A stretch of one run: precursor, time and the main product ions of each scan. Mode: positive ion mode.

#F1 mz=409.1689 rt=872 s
│ peak_mz │ int │
│ 407.2623 │ 0.113 │
│ 409.1680 │ 1.000 │

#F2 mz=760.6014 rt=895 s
│ peak_mz │ int │
│ 184.0758 │ 1.000 │
│ 185.0784 │ 0.044 │
│ 760.5909 │ 0.242 │

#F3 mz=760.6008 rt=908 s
│ peak_mz │ int │
│ 184.0761 │ 1.000 │
│ 185.0824 │ 0.056 │
│ 469.3385 │ 0.060 │
│ 723.5995 │ 0.141 │
│ 724.5956 │ 0.046 │
│ 760.5935 │ 0.233 │

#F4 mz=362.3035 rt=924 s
│ peak_mz │ int │
│ 102.0921 │ 0.812 │
│ 123.1184 │ 0.438 │
│ 234.1794 │ 0.066 │
│ 283.2681 │ 0.532 │
│ 284.2740 │ 0.130 │
│ 302.1991 │ 0.481 │
│ 303.2005 │ 0.136 │
│ 340.3270 │ 1.000 │
│ 341.3290 │ 0.324 │
│ 362.3044 │ 0.105 │

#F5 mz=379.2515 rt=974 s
│ peak_mz │ int │
│ 209.1200 │ 0.111 │
│ 379.2512 │ 1.000 │

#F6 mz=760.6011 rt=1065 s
│ peak_mz │ int │
│ 184.0762 │ 1.000 │
│ 185.0797 │ 0.053 │
│ 760.5954 │ 0.266 │

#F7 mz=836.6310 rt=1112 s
│ peak_mz │ int │
│ 184.0760 │ 1.000 │
│ 836.6210 │ 0.319 │

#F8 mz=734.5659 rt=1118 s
│ peak_mz │ int │
│ 184.0758 │ 1.000 │
│ 185.0805 │ 0.063 │
│ 734.5754 │ 0.242 │

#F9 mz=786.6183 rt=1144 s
│ peak_mz │ int │
│ 184.0758 │ 1.000 │
│ 185.0777 │ 0.043 │
│ 786.6084 │ 0.235 │

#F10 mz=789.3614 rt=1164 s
│ peak_mz │ int │
│ 155.0723 │ 1.000 │
│ 156.0773 │ 0.053 │
│ 184.0770 │ 0.983 │
│ 185.0796 │ 0.195 │
│ 241.1098 │ 0.307 │
│ 327.1465 │ 0.131 │
│ 605.5587 │ 0.134 │
│ 606.5482 │ 0.057 │
│ 787.6150 │ 0.337 │

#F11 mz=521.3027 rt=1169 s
│ peak_mz │ int │
│ 95.0856 │ 0.119 │
│ 176.9736 │ 0.144 │
│ 239.2416 │ 0.733 │
│ 240.2443 │ 0.162 │
│ 311.0317 │ 0.166 │
│ 313.2774 │ 1.000 │
│ 314.2814 │ 0.251 │
│ 331.2920 │ 0.132 │
│ 387.2087 │ 0.225 │
│ 519.3326 │ 0.139 │

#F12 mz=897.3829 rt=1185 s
│ peak_mz │ int │
│ 453.1799 │ 0.008 │
│ 467.1931 │ 0.014 │
│ 539.2162 │ 0.012 │
│ 553.2319 │ 0.018 │
│ 625.2501 │ 0.012 │
│ 639.2692 │ 0.018 │
│ 711.2888 │ 0.008 │
│ 725.3097 │ 0.011 │
│ 811.3431 │ 0.011 │
│ 897.3824 │ 1.000 │

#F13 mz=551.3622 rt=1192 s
│ peak_mz │ int │
│ 225.1116 │ 0.083 │
│ 347.2245 │ 0.018 │
│ 349.2395 │ 0.145 │
│ 350.2417 │ 0.023 │
│ 549.3455 │ 0.153 │
│ 551.3615 │ 1.000 │

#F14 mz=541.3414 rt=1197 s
│ peak_mz │ int │
│ 117.0926 │ 0.020 │
│ 175.1371 │ 0.011 │
│ 193.1235 │ 0.014 │
│ 235.0994 │ 0.026 │
│ 237.1131 │ 0.010 │
│ 267.1227 │ 0.014 │
│ 327.1996 │ 0.013 │
│ 539.3108 │ 0.014 │
│ 539.3472 │ 0.013 │
│ 541.3408 │ 1.000 │

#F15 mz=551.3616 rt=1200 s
│ peak_mz │ int │
│ 225.1149 │ 0.034 │
│ 347.2231 │ 0.047 │
│ 349.2404 │ 0.060 │
│ 549.3479 │ 0.368 │
│ 551.3612 │ 1.000 │

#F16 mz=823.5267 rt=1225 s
│ peak_mz │ int │
│ 184.0760 │ 0.012 │
│ 821.5153 │ 0.069 │
│ 823.5261 │ 1.000 │

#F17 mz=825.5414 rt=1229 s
│ peak_mz │ int │
│ 823.5272 │ 0.573 │
│ 825.5420 │ 1.000 │

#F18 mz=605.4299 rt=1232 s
│ peak_mz │ int │
│ 275.2059 │ 0.170 │
│ 311.2623 │ 0.278 │
│ 313.2792 │ 0.160 │
│ 349.2432 │ 0.184 │
│ 585.4563 │ 0.106 │
│ 586.4609 │ 0.094 │
│ 588.5400 │ 0.113 │
│ 603.4097 │ 0.218 │
│ 603.4633 │ 0.219 │
│ 605.4304 │ 1.000 │

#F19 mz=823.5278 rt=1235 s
│ peak_mz │ int │
│ 184.0745 │ 0.008 │
│ 313.2800 │ 0.005 │
│ 495.2990 │ 0.010 │
│ 821.5109 │ 0.054 │
│ 823.5276 │ 1.000 │

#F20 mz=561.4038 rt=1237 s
│ peak_mz │ int │
│ 273.2663 │ 0.013 │
│ 284.1674 │ 0.031 │
│ 291.2746 │ 0.045 │
│ 365.3135 │ 0.013 │
│ 561.4036 │ 1.000 │

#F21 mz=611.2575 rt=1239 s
│ peak_mz │ int │
│ 328.1401 │ 0.130 │
│ 329.1399 │ 0.038 │
│ 533.2263 │ 0.033 │
│ 549.2603 │ 0.015 │
│ 593.2473 │ 0.153 │
│ 594.2481 │ 0.042 │
│ 595.2581 │ 0.016 │
│ 609.2829 │ 0.098 │
│ 609.4056 │ 0.182 │
│ 611.2574 │ 1.000 │

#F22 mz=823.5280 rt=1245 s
│ peak_mz │ int │
│ 308.2590 │ 0.012 │
│ 821.5092 │ 0.063 │
│ 823.5270 │ 1.000 │

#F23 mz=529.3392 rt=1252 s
│ peak_mz │ int │
│ 199.0242 │ 0.061 │
│ 221.1609 │ 0.064 │
│ 353.2699 │ 1.000 │
│ 354.2738 │ 0.185 │
│ 527.4328 │ 0.080 │

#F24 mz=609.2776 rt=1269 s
│ peak_mz │ int │
│ 335.2614 │ 0.011 │
│ 434.2134 │ 0.006 │
│ 531.2435 │ 0.006 │
│ 533.2324 │ 0.006 │
│ 549.2585 │ 0.007 │
│ 550.2468 │ 0.009 │
│ 551.2863 │ 0.009 │
│ 563.2381 │ 0.005 │
│ 593.2428 │ 0.019 │
│ 609.2780 │ 1.000 │

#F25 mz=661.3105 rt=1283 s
│ peak_mz │ int │
│ 184.0758 │ 0.026 │
│ 605.2532 │ 0.011 │
│ 659.3979 │ 0.012 │
│ 659.4641 │ 0.024 │
│ 661.3105 │ 1.000 │

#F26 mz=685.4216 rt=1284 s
│ peak_mz │ int │
│ 189.0911 │ 0.079 │
│ 209.1193 │ 0.043 │
│ 249.1514 │ 0.060 │
│ 295.1554 │ 0.082 │
│ 317.1779 │ 0.170 │
│ 346.2181 │ 0.114 │
│ 543.3706 │ 0.050 │
│ 639.3262 │ 0.247 │
│ 640.3328 │ 0.043 │
│ 685.4229 │ 1.000 │

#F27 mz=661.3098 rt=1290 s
│ peak_mz │ int │
│ 184.0775 │ 0.216 │
│ 659.4095 │ 0.244 │
│ 659.4689 │ 0.183 │
│ 661.3107 │ 1.000 │

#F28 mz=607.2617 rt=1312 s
│ peak_mz │ int │
│ 549.2753 │ 0.081 │
│ 551.2910 │ 0.048 │
│ 605.4206 │ 0.224 │
│ 607.2625 │ 1.000 │

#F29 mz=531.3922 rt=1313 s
│ peak_mz │ int │
│ 353.2699 │ 0.032 │
│ 354.2737 │ 0.009 │
│ 529.3053 │ 0.283 │
│ 531.3939 │ 1.000 │

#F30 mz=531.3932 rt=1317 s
│ peak_mz │ int │
│ 353.2725 │ 0.011 │
│ 529.3047 │ 0.128 │
│ 531.3925 │ 1.000 │

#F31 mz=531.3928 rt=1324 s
│ peak_mz │ int │
│ 529.3027 │ 0.121 │
│ 531.3935 │ 1.000 │

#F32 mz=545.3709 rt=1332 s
│ peak_mz │ int │
│ 543.3231 │ 0.029 │
│ 543.3625 │ 0.033 │
│ 545.3721 │ 1.000 │

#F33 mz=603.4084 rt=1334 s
│ peak_mz │ int │
│ 601.4595 │ 0.034 │
│ 603.4127 │ 1.000 │

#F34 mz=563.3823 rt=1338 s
│ peak_mz │ int │
│ 313.2784 │ 0.023 │
│ 561.3716 │ 0.101 │
│ 561.4004 │ 0.104 │
│ 563.3837 │ 1.000 │

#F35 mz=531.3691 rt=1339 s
│ peak_mz │ int │
│ 529.3065 │ 1.000 │

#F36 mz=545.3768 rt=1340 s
│ peak_mz │ int │
│ 191.1095 │ 0.036 │
│ 543.3530 │ 0.046 │
│ 545.3725 │ 1.000 │

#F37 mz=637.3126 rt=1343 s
│ peak_mz │ int │
│ 393.0918 │ 0.061 │
│ 525.1863 │ 0.121 │
│ 526.1877 │ 0.034 │
│ 581.2500 │ 1.000 │
│ 582.2530 │ 0.306 │
│ 583.2556 │ 0.047 │
│ 637.3129 │ 0.756 │

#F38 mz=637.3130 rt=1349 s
│ peak_mz │ int │
│ 393.0915 │ 0.052 │
│ 525.1857 │ 0.130 │
│ 526.1897 │ 0.036 │
│ 581.2496 │ 1.000 │
│ 582.2524 │ 0.306 │
│ 583.2563 │ 0.039 │
│ 637.3128 │ 0.812 │

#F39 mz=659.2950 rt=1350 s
│ peak_mz │ int │
│ 117.0922 │ 0.011 │
│ 659.2953 │ 1.000 │

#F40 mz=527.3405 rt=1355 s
│ peak_mz │ int │
│ 133.0864 │ 0.036 │
│ 193.1234 │ 1.000 │
│ 194.1253 │ 0.053 │
│ 235.0967 │ 0.314 │
│ 236.1016 │ 0.071 │
│ 237.1129 │ 0.456 │
│ 238.1161 │ 0.054 │
│ 327.2078 │ 0.053 │
│ 525.3218 │ 0.055 │
│ 527.3406 │ 0.063 │

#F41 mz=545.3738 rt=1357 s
│ peak_mz │ int │
│ 191.1079 │ 0.159 │
│ 192.1112 │ 0.025 │
│ 209.1208 │ 0.026 │
│ 253.1102 │ 0.090 │
│ 254.1156 │ 0.020 │
│ 255.1347 │ 0.020 │
│ 543.3676 │ 0.049 │
│ 545.3713 │ 1.000 │

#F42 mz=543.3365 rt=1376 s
│ peak_mz │ int │
│ 191.1073 │ 1.000 │
│ 192.1104 │ 0.118 │
│ 209.1187 │ 0.093 │
│ 253.1087 │ 0.547 │
│ 254.1127 │ 0.077 │
│ 543.3359 │ 0.048 │

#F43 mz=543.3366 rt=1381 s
│ peak_mz │ int │
│ 191.1073 │ 1.000 │
│ 192.1122 │ 0.096 │
│ 209.1185 │ 0.075 │
│ 253.1083 │ 0.430 │
│ 254.1127 │ 0.066 │

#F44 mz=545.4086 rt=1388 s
│ peak_mz │ int │
│ 191.1073 │ 0.076 │
│ 192.1093 │ 0.010 │
│ 209.1169 │ 0.014 │
│ 232.1386 │ 0.008 │
│ 253.1082 │ 0.042 │
│ 543.3640 │ 0.015 │
│ 545.4079 │ 1.000 │

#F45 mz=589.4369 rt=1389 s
│ peak_mz │ int │
│ 589.3519 │ 0.033 │
│ 589.4350 │ 1.000 │

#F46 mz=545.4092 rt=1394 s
│ peak_mz │ int │
│ 191.1057 │ 0.017 │
│ 543.3724 │ 0.026 │
│ 545.4050 │ 1.000 │

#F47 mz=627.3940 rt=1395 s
│ peak_mz │ int │
│ 337.1672 │ 0.708 │
│ 338.1678 │ 0.073 │
│ 625.3043 │ 0.053 │
│ 627.3933 │ 1.000 │

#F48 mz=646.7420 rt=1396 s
│ peak_mz │ int │
│ 646.7411 │ 1.000 │
│ 647.0742 │ 0.959 │

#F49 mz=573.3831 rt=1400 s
│ peak_mz │ int │
│ 571.3671 │ 0.031 │
│ 573.3820 │ 1.000 │

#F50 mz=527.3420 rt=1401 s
│ peak_mz │ int │
│ 117.0919 │ 0.048 │
│ 177.1144 │ 0.051 │
│ 237.1137 │ 1.000 │
│ 238.1164 │ 0.150 │
│ 313.2204 │ 0.045 │
│ 331.2243 │ 0.043 │
│ 527.3366 │ 0.318 │

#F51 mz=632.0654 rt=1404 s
│ peak_mz │ int │
│ 631.2538 │ 0.093 │
│ 631.4055 │ 0.057 │
│ 632.0634 │ 1.000 │
│ 632.3988 │ 0.871 │

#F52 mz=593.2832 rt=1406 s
│ peak_mz │ int │
│ 533.2614 │ 0.012 │
│ 591.2676 │ 0.144 │
│ 591.3893 │ 0.026 │
│ 593.2827 │ 1.000 │

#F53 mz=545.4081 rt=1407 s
│ peak_mz │ int │
│ 253.1089 │ 0.015 │
│ 543.3796 │ 0.012 │
│ 545.4055 │ 1.000 │

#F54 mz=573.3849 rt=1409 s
│ peak_mz │ int │
│ 572.4130 │ 0.075 │
│ 573.3813 │ 1.000 │

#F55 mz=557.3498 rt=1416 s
│ peak_mz │ int │
│ 117.0929 │ 0.065 │
│ 175.1362 │ 0.066 │
│ 191.1083 │ 1.000 │
│ 192.1114 │ 0.101 │
│ 267.1244 │ 0.197 │
│ 557.3553 │ 0.162 │

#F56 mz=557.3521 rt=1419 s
│ peak_mz │ int │
│ 117.0927 │ 0.097 │
│ 191.1070 │ 1.000 │
│ 192.1110 │ 0.159 │
│ 233.1798 │ 0.043 │
│ 267.1244 │ 0.193 │

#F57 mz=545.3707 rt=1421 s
│ peak_mz │ int │
│ 543.3531 │ 0.013 │
│ 545.3736 │ 1.000 │

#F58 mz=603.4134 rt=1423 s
│ peak_mz │ int │
│ 602.7115 │ 0.049 │
│ 603.0468 │ 0.034 │
│ 603.4148 │ 1.000 │

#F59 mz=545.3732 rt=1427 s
│ peak_mz │ int │
│ 191.1094 │ 0.015 │
│ 543.3657 │ 0.015 │
│ 545.3734 │ 1.000 │

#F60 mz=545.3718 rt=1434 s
│ peak_mz │ int │
│ 543.3965 │ 0.018 │
│ 545.3716 │ 1.000 │

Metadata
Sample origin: Desmonostoc sp.
MS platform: impact
Preparation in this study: Cyanobacterial extracts fractionated by activity-guided chromatography; bioactive fractions analysed by LC-HRMS/MS (Bruker impact QTOF) and GNPS dereplication.
Strain: Cc2 (strain 142)
Fraction: BA6
Project: Fractionation of strain 142 and 5
